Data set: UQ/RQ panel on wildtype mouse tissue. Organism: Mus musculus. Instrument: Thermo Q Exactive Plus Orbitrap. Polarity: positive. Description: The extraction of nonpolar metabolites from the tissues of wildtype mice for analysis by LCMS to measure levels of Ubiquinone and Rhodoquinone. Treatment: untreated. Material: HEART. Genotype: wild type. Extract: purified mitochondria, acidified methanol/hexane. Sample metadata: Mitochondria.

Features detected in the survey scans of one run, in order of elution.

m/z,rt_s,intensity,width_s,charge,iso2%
954.797,583,2.6e4,3,-,-
849.485,583,2.6e4,2,-,-
908.492,583,2.1e4,1,-,-
911.502,583,2.0e4,2,-,-
775.573,583,1.7e4,3,-,-
687.408,583,1.6e4,1,-,-
662.721,583,1.6e4,1,-,-
933.519,583,1.5e4,2,-,-
927.772,583,4.2e4,3,-,-
648.675,583,4.0e4,2,-,-
937.532,583,3.6e4,3,1,-
658.700,583,2.8e4,1,-,-
821.594,583,2.3e4,5,1,-
813.629,583,1.8e4,1,-,-
929.528,583,1.8e4,1,-,-
851.487,583,1.7e4,2,1,96
628.008,583,1.6e4,2,-,-
940.526,583,1.5e4,1,-,-
647.679,583,3.3e4,1,-,-
681.696,583,2.5e4,2,-,-
688.729,583,2.3e4,1,-,-
848.486,583,2.2e4,2,-,-
891.513,583,2.0e4,2,-,-
666.660,583,2.0e4,2,-,-
864.510,583,1.8e4,2,-,-
657.704,583,1.7e4,2,-,-
669.655,583,1.7e4,1,-,-
622.747,583,4.3e4,2,-,-
621.751,583,4.3e4,2,-,-
612.718,583,4.0e4,2,-,-
963.558,583,3.1e4,1,-,-
624.738,583,2.9e4,2,-,-
678.693,583,2.9e4,1,-,-
676.688,583,2.3e4,2,-,-
649.668,583,2.3e4,2,-,-
696.666,583,1.7e4,1,-,-
866.662,583,1.7e4,3,-,-
652.684,583,1.6e4,1,-,-
603.795,583,1.6e4,2,-,-
667.672,583,1.5e4,2,-,-
623.743,583,3.9e4,2,-,-
950.569,583,3.4e4,4,-,-
633.770,583,2.8e4,2,1,65
680.693,583,2.6e4,2,-,-
819.599,583,2.5e4,2,-,-
700.772,583,2.4e4,1,-,-
699.761,583,1.8e4,1,-,-
804.587,583,1.7e4,1,-,-
919.526,583,1.5e4,2,-,-
632.776,583,5.6e4,2,1,27
631.782,583,4.7e4,2,-,-
613.717,583,3.2e4,2,-,-
611.718,583,3.1e4,2,-,-
679.696,583,3.1e4,2,-,-
690.732,583,2.8e4,1,-,-
614.717,583,2.2e4,2,-,-
782.435,583,2.1e4,4,1,-
662.715,583,1.7e4,1,-,-
706.693,583,1.7e4,2,-,-
687.640,583,1.5e4,2,-,-
963.571,584,3.6e4,2,-,-
689.737,584,2.8e4,2,-,-
938.541,584,2.5e4,3,-,-
691.736,584,2.4e4,1,-,-
636.767,584,2.2e4,2,-,-
842.664,584,2.2e4,3,1,-
677.701,584,2.0e4,2,-,-
610.716,584,1.8e4,2,-,-
952.570,584,1.7e4,1,-,-
670.661,584,1.7e4,2,-,-
848.632,584,1.5e4,3,-,-
798.596,584,1.5e4,2,-,-
686.396,584,2.4e4,1,-,-
863.508,584,2.3e4,2,-,-
661.726,584,2.0e4,1,-,-
657.987,584,1.9e4,2,-,-
772.575,584,1.8e4,1,-,-
619.767,584,1.7e4,2,-,-
606.792,584,1.7e4,1,-,-
615.713,584,1.5e4,2,-,-
625.765,584,2.4e4,1,-,-
682.690,584,1.8e4,2,-,-
671.661,584,1.6e4,1,-,-
608.789,584,1.5e4,1,-,-
751.532,584,2.8e4,1,-,-
936.532,584,2.7e4,5,-,-
732.418,584,2.3e4,2,-,-
965.565,584,2.1e4,5,-,-
688.741,584,2.0e4,1,-,-
828.664,584,1.9e4,1,-,-
893.484,584,2.3e4,2,1,-
922.521,584,2.0e4,2,-,-
921.503,584,2.6e4,3,-,-
800.619,584,2.3e4,3,-,-
901.506,584,1.7e4,2,-,-
838.534,584,2.4e4,1,-,-
927.489,585,2.5e4,1,-,-
886.780,585,2.5e4,2,-,-
851.470,585,2.1e4,3,-,-
911.524,585,2.0e4,3,-,-
903.521,585,1.8e4,2,-,-
929.586,585,1.7e4,2,-,-
963.563,585,3.5e4,3,1,-
962.565,585,2.5e4,5,-,-
900.463,585,2.4e4,1,-,-
902.549,585,1.9e4,2,-,-
847.474,585,4.6e4,4,-,-
732.416,585,1.9e4,2,-,-
730.564,585,1.7e4,6,-,-
871.701,585,1.7e4,2,-,-
731.419,585,1.6e4,3,-,-
910.497,585,3.8e4,3,-,-
751.543,585,3.0e4,5,-,-
895.462,585,2.0e4,3,-,-
887.760,585,1.8e4,6,-,-
899.464,585,3.8e4,7,-,-
870.715,585,2.9e4,6,-,-
845.701,585,2.8e4,1,-,-
922.508,585,2.2e4,3,-,-
861.479,585,1.8e4,1,-,-
908.489,585,2.8e4,3,-,-
952.776,585,2.8e4,6,1,-
901.474,585,2.2e4,3,-,-
774.541,585,1.7e4,2,-,-
763.610,585,5.1e4,9,-,-
846.474,585,3.6e4,2,-,-
886.768,585,2.9e4,3,-,-
892.468,585,2.7e4,5,-,-
740.522,585,2.2e4,2,-,-
779.562,585,2.0e4,1,-,-
755.577,585,1.5e4,3,-,-
869.474,585,1.5e4,2,-,-
855.481,585,1.5e4,3,-,-
928.773,586,5.5e4,7,1,-
746.565,586,3.5e4,8,-,-
833.600,586,3.4e4,6,-,-
623.506,586,3.2e4,5,-,-
817.684,586,3.0e4,2,-,-
726.525,586,2.2e4,5,-,-
876.491,586,2.0e4,1,1,-
757.572,586,1.7e4,3,-,-
978.786,586,1.5e4,8,-,-
844.696,586,4.7e4,4,-,-
954.787,586,3.0e4,5,-,-
752.548,586,2.9e4,4,1,-
937.535,586,2.6e4,2,-,-
797.584,586,2.0e4,2,-,-
923.491,586,1.9e4,2,-,-
821.577,586,1.9e4,1,-,-
935.522,586,1.8e4,3,-,-
940.774,586,1.5e4,7,-,-
814.551,586,5.3e4,2,-,-
910.523,586,4.2e4,1,-,-
892.657,586,4.0e4,2,1,-
781.552,586,3.2e4,4,-,-
754.571,586,3.1e4,4,-,-
849.471,586,2.7e4,4,-,-
900.471,586,2.5e4,6,-,-
884.748,586,2.2e4,5,-,-
847.628,586,2.0e4,11,-,-
872.640,586,1.9e4,2,-,-
890.492,586,1.8e4,2,-,-
941.788,586,1.8e4,3,-,-
848.633,586,1.8e4,3,-,-
663.340,586,1.8e4,2,-,-
914.764,586,1.6e4,6,-,-
982.480,586,1.6e4,6,-,-
893.467,586,3.9e4,2,1,-
820.590,586,3.7e4,9,-,-
927.512,586,2.9e4,4,-,-
736.576,586,2.7e4,7,-,-
858.514,586,2.6e4,3,-,-
920.488,586,2.5e4,4,-,-
856.504,586,2.4e4,2,-,-
624.509,586,1.6e4,4,-,-
663.335,586,1.5e4,3,-,-
725.526,586,5.5e4,9,-,-
925.511,586,4.8e4,9,-,-
928.578,586,3.4e4,5,1,-
874.715,586,3.0e4,3,-,-
826.676,586,2.3e4,2,-,-
861.501,586,1.7e4,2,-,-
828.669,586,1.6e4,4,-,-
939.521,586,1.5e4,1,-,-
819.594,586,4.3e4,14,-,-
846.485,586,3.2e4,1,-,-
655.566,586,2.8e4,13,-,-
814.674,586,2.5e4,3,-,-
919.488,586,2.1e4,3,-,-
607.558,586,1.9e4,13,-,-
697.480,586,1.8e4,2,-,-
619.311,586,1.7e4,5,-,-
675.498,587,2.8e4,8,-,-
929.755,587,2.4e4,3,-,-
845.675,587,2.3e4,5,-,-
846.624,587,3.8e4,16,-,-
892.646,587,3.8e4,14,-,-
804.561,587,2.4e4,5,-,-
604.537,587,5.7e4,15,-,-
926.514,587,3.7e4,7,-,-
